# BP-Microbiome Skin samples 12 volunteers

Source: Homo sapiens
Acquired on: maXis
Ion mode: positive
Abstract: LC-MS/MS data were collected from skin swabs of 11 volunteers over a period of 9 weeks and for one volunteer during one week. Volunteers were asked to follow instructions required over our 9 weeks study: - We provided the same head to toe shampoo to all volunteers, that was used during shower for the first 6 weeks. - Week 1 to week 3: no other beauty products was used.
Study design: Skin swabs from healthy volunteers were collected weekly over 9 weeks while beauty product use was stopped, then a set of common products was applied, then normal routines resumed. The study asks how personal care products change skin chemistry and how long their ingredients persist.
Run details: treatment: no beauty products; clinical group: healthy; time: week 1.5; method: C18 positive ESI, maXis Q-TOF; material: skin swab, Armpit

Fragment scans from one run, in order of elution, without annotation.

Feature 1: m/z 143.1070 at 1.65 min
#MZ;abundance
84.9570;240
97.1004;193
107.0906;380
108.0844;280
118.9620;327
125.0572;245
125.0958;555
125.1150;444
143.1093;999

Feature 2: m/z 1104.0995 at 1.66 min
#MZ;abundance
181.9831;132
182.9820;66
183.0998;999
184.1014;232
251.0964;151
480.9696;260
577.0201;170
629.1422;108
661.9449;151
720.3029;74
745.7329;147
761.0546;147
779.5709;23
829.9534;120
890.9571;155
926.5041;85
926.7764;112
944.0002;89
945.0699;105
967.1617;108
990.7598;81
997.2153;46
1053.2047;89
1064.2397;27

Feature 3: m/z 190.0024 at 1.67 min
#MZ;abundance
84.9625;619
125.9879;663
139.9812;433
162.0093;999
163.8780;150
165.0431;362
166.9949;380
170.9589;318
174.1631;106
174.9484;416

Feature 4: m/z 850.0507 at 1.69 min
#MZ;abundance
228.9008;199
258.9631;179
300.0576;159
320.9214;259
321.9301;278
350.3414;154
382.8113;174
408.9769;278
431.9695;199
451.9533;288
471.9095;253
514.7963;169
516.8958;174
563.9818;303
583.9651;259
644.9319;174
675.9764;442
691.7593;194
693.9885;189
793.1561;164
806.5425;323
808.0049;999
808.0846;273
809.0042;601
809.9869;199
811.3882;194
819.1247;234
850.0442;462

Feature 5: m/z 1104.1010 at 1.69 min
#MZ;abundance
183.0986;999
183.9784;48
184.1062;208
184.1483;180
186.1988;57
233.0732;33
505.2025;66
537.9875;111
581.2924;111
626.7361;84
659.9927;150
662.1854;138
686.8480;87
778.1783;202
789.9793;66
847.9122;129
858.9406;108
882.8051;105
887.5248;120
922.0681;180
931.7275;84
943.9974;346
950.8479;42
986.9216;111
991.4921;123
1020.7813;141
1034.0990;75
1039.9437;144

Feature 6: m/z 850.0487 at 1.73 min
#MZ;abundance
212.9156;288
228.9007;276
236.9587;306
237.9390;259
247.0554;306
247.9373;294
299.9197;212
319.9427;300
349.9804;294
357.9542;388
359.0307;306
432.9202;270
439.9887;206
501.9947;264
536.7338;247
543.9657;241
548.9520;276
563.9626;294
600.9289;411
603.8369;176
635.9666;206
655.9666;447
665.1708;253
675.9999;241
677.0587;188
808.0044;999
809.0115;329
850.0497;564

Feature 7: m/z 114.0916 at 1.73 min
#MZ;abundance
102.9732;265
114.0918;999

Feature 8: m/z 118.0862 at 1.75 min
#MZ;abundance
109.1348;129
118.0860;999

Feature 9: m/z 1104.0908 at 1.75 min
#MZ;abundance
124.0278;92
165.0916;216
176.9735;325
181.0792;266
183.0985;999
184.1037;200
185.0368;67
185.1125;258
197.0204;237
200.0483;191
237.0689;283
502.9840;117
585.9457;54
654.7120;158
695.3661;154
771.9131;196
777.3796;117
832.8132;142
943.9887;133
945.0023;42
1007.9344;108
1013.9835;162
1015.0979;137
1040.1997;179
1067.0427;96

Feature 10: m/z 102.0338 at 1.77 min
#MZ;abundance
85.0285;524
88.0249;516
88.0931;234
97.0272;999

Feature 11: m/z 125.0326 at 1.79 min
#MZ;abundance
107.0659;597
125.0350;999

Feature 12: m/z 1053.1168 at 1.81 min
#MZ;abundance
114.1030;523
129.0508;570
130.1637;311
132.1133;999
218.9155;270
279.1106;264
301.0536;311
430.7350;206
539.0162;329
550.0287;212
603.6515;159
657.9616;259
663.0298;194
704.7657;329
723.3527;206
785.5659;276
826.6293;153
842.0065;170
857.7350;212
890.7080;194
944.0009;270
960.6443;259
965.0301;182
986.2223;259
1005.9741;217
1011.9214;294
1025.9388;176
1030.5924;170

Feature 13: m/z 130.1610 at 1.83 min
#MZ;abundance
89.0360;597
110.0213;791
130.1614;999

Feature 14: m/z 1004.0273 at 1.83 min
#MZ;abundance
301.1433;184
380.0121;54
410.8928;222
413.8963;138
559.0731;67
615.9337;217
655.1396;209
674.2048;142
790.9742;192
822.8955;192
828.2247;180
864.8994;109
908.8055;180
943.9948;999
944.9777;84
944.9872;92
946.8553;46
955.9241;238
956.8402;142
967.7739;125

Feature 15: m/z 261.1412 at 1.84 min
#MZ;abundance
87.1014;204
132.1009;999
133.0622;281
154.9781;221
159.0959;392
164.0714;94
191.1382;121
198.1073;66

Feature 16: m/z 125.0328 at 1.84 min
#MZ;abundance
107.9480;999
125.0327;896

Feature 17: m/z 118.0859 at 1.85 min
#MZ;abundance
92.1274;244
118.0857;999

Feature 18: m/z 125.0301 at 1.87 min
#MZ;abundance
88.9309;999

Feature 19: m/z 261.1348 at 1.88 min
#MZ;abundance
81.0667;808
86.0913;500
105.0330;764
123.0798;808
130.0538;955
132.0986;955
132.9637;720
135.0948;925
144.0781;852
154.0465;764
159.0910;735
191.0778;588
198.1158;676
199.0626;588
207.0965;735
207.1337;514
217.1249;455
227.0997;558
231.9940;911
245.0952;999
246.1065;602

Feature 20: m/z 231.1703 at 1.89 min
#MZ;abundance
132.1055;539
134.1768;190
147.9351;79
185.1681;354
197.1153;227
205.0333;291
213.8420;95
214.1677;312
231.1697;999

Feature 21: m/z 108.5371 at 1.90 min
#MZ;abundance
78.0015;365
79.0515;999
86.9975;555
87.0105;967
95.0079;983
96.0085;872

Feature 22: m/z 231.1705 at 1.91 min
#MZ;abundance
97.1043;143
132.0895;113
186.1744;140
188.9814;148
200.9435;185
203.1746;157
203.2070;81
213.1623;138
231.1714;999

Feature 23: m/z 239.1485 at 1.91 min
#MZ;abundance
89.0612;517
133.0862;999
133.1357;138
133.1747;110
178.1179;351
178.2055;317
195.1275;737
239.1452;999

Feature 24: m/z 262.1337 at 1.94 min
#MZ;abundance
115.0784;340
125.0883;427
152.0888;311
157.0266;290
158.9957;290
159.0759;384
218.9684;304
222.0088;340
243.0752;384
258.7520;181
262.1310;999

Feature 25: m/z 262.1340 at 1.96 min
#MZ;abundance
105.1227;512
109.0643;428
112.0764;504
150.0511;185
155.9747;361
161.1361;386
163.0901;235
201.1296;311
208.0188;168
214.0515;386
215.1464;520
222.8331;378
249.0626;495
262.1329;999

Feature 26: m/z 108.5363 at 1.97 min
#MZ;abundance
91.9482;181
98.5124;999
105.0188;261

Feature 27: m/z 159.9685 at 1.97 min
#MZ;abundance
90.9805;503
97.9643;325
131.9730;294
138.9624;364
139.0546;728
141.0938;310
142.0943;418
143.1008;372
154.9584;410
159.9689;999

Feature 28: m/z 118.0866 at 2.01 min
#MZ;abundance
100.0213;385
118.0875;999

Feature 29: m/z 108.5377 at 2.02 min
#MZ;abundance
96.1995;83
97.5162;383
97.7008;117
98.5130;999
98.6403;239
100.0153;178

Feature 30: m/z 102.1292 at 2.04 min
#MZ;abundance
88.0222;518
89.0266;466
97.0270;999
100.0292;526
102.1275;473

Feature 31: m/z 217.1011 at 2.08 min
#MZ;abundance
99.0503;526
141.0841;202
144.0820;999
155.1043;543
175.0719;587
180.1933;53
181.0857;508
181.1098;280
183.1008;841
184.8286;237
184.9368;315
201.1028;412
213.7721;500
217.0973;342

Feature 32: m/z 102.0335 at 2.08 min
#MZ;abundance
79.0178;474
82.0235;444
88.0254;999

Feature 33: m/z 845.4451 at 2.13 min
#MZ;abundance
257.1500;66
275.1576;71
276.1644;22
279.1300;31
280.1152;22
297.1429;999
298.1447;123
415.1080;20
571.2953;105
572.2949;29
573.2759;20
587.2595;67
588.2590;23

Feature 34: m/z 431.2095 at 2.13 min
#MZ;abundance
111.0816;531
116.0058;312
129.0664;288
130.0511;707
147.0770;258
166.0458;273
173.0564;419
183.0455;570
185.0450;322
199.0823;273
201.0505;507
203.0371;297
219.0697;263
240.1244;283
251.0618;278
257.1492;999
258.1520;736
259.9526;351
263.0547;273
268.0903;361
269.0828;263
275.1609;789
276.1604;424
288.1128;258
329.1086;278
371.1207;288
374.1484;356
397.1821;327

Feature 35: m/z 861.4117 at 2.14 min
#MZ;abundance
173.0081;189
183.0475;173
201.0563;173
201.0760;173
225.0643;192
268.1043;297
272.0814;164
273.0594;164
286.1030;229
309.1266;198
310.1375;179
313.1110;291
328.1411;170
329.1075;164
334.1280;220
355.0861;170
373.1025;399
382.7103;186
407.1418;244
450.1818;325
450.6973;210
501.1889;430
570.1026;170
587.2587;999
588.2651;371
589.2623;275
616.2249;167
620.1989;170

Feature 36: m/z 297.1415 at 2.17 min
#MZ;abundance
117.0961;223
135.0002;136
141.0748;25
142.0729;248
153.0096;260
167.0926;169
169.0616;215
179.0904;120
185.0910;256
194.0406;223
235.2361;202
247.1056;231
247.2462;145
252.1182;165
271.9962;120
280.1312;54
295.1639;157
297.1449;999

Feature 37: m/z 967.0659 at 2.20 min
#MZ;abundance
233.0793;187
258.1032;137
258.9599;201
304.9257;132
418.0359;269
506.1592;196
545.9383;178
590.2463;146
596.4979;214
615.2728;196
632.1926;201
641.9518;210
656.0508;173
678.0001;182
686.3219;182
781.7483;219
798.9670;164
832.4581;169
834.9722;196
856.4895;265
921.2172;164
922.0217;999
922.1164;146
923.0135;406
924.0189;160
924.8651;178
927.7209;160
931.5941;224

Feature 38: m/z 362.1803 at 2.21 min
#MZ;abundance
110.0672;508
111.0748;633
163.0748;598
167.0694;999
175.0957;312
181.0510;830
181.1233;330
196.0812;410
217.0781;500
233.0399;500
235.0867;303
309.1755;241
313.0993;375
332.1215;526
332.2230;321
345.1631;500
347.3710;178
362.1812;500

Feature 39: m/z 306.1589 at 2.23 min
#MZ;abundance
97.0691;693
113.0592;858
183.2080;611
199.1777;212
225.0940;212
265.0025;552
286.1891;799
288.2477;258
289.2780;611
302.1238;447
306.1577;999

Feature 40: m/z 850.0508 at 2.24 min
#MZ;abundance
203.0626;226
271.9404;221
288.8860;348
297.9230;287
319.9216;248
320.9749;298
384.9341;226
388.9815;276
391.9355;210
399.9496;287
411.9413;309
482.0254;210
495.0045;221
507.0855;221
541.9557;226
543.9753;248
563.9724;248
626.6666;215
655.9644;281
686.5928;320
741.3261;232
808.0015;999
809.0127;409
824.9043;243
829.2607;337
846.6914;304
848.0223;281
850.0443;304

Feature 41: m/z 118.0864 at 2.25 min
#MZ;abundance
100.0253;174
118.0850;999

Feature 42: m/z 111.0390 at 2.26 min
#MZ;abundance
79.0164;539
82.0416;439
87.0024;755
88.0223;554
93.9626;137
96.0075;532
97.0260;481
99.0128;999

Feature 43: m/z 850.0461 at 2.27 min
#MZ;abundance
238.9953;159
283.1539;261
297.9334;132
368.9869;93
394.0282;123
424.8187;91
451.9620;132
460.9618;167
482.8901;143
493.9702;96
501.1537;104
520.8356;121
531.7626;132
543.9632;135
552.0262;91
595.1201;110
595.7943;143
673.3073;121
675.9745;129
690.5680;93
697.9851;112
712.9540;129
729.6972;99
808.0012;999
808.1189;96
808.3563;137
809.0303;145
850.0395;99

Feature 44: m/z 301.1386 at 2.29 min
#MZ;abundance
85.0615;269
89.0566;239
101.0778;226
130.0509;282
133.0784;248
137.0596;999
139.0397;378
147.0739;704
147.0949;256
148.0754;239
155.0723;226
159.0810;300
211.0633;191
213.0956;209
237.1058;200
239.0936;169
253.0660;269
265.2551;217
267.1525;161
268.0678;278
274.0886;213
275.0966;109
283.1694;439
283.9706;230
284.1817;200
286.0346;230
289.0617;204
301.1365;187

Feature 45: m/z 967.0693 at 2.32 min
#MZ;abundance
226.1033;124
252.0109;124
293.0774;152
331.9767;128
367.0838;166
400.1365;124
428.9299;103
446.9214;138
501.1536;106
567.9781;124
589.0299;110
617.0247;184
657.9669;142
699.9874;99
715.0468;110
764.9811;85
789.9739;120
796.0759;216
847.9355;85
855.9370;85
873.9617;131
877.0911;110
878.7580;103
922.0068;999
922.0744;138
922.1346;124
922.9961;181
928.4235;195

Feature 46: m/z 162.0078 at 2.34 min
#MZ;abundance
139.9813;788
143.9558;746
143.9940;999
144.9545;535

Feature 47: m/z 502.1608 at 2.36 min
#MZ;abundance
116.0422;206
127.0907;143
153.0514;132
207.0564;103
233.0641;137
273.7891;152
274.8922;83
279.1272;109
282.1344;172
299.1423;146
305.2139;109
309.1300;120
317.0743;146
318.0823;120
322.0656;220
323.0224;103
349.7946;94
389.0638;172
400.1722;97
401.8760;154
403.1563;160
422.0449;157
471.1454;106
474.4089;143
486.2725;123
493.8020;126
497.9765;86
502.1599;999

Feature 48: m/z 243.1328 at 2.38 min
#MZ;abundance
86.0969;548
115.0891;387
123.1130;532
132.1015;846
163.0774;354
169.0874;338
197.1339;395
198.1298;467
243.1363;999

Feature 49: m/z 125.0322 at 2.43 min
#MZ;abundance
106.9898;999

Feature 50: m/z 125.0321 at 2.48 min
#MZ;abundance
118.0488;610
125.0320;999

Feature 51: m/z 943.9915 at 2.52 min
#MZ;abundance
139.0374;145
228.1105;103
275.1197;92
286.0715;72
335.2081;90
361.9863;88
363.0840;90
403.9191;105
410.1919;92
414.9728;99
421.0205;81
431.0363;130
467.0551;92
471.1109;90
475.5007;81
491.1947;92
516.0690;108
572.8922;97
604.1205;119
632.9925;83
633.1376;88
696.2527;72
782.4654;156
860.1062;97
910.6104;81
916.6011;103
926.9036;72
943.9869;999
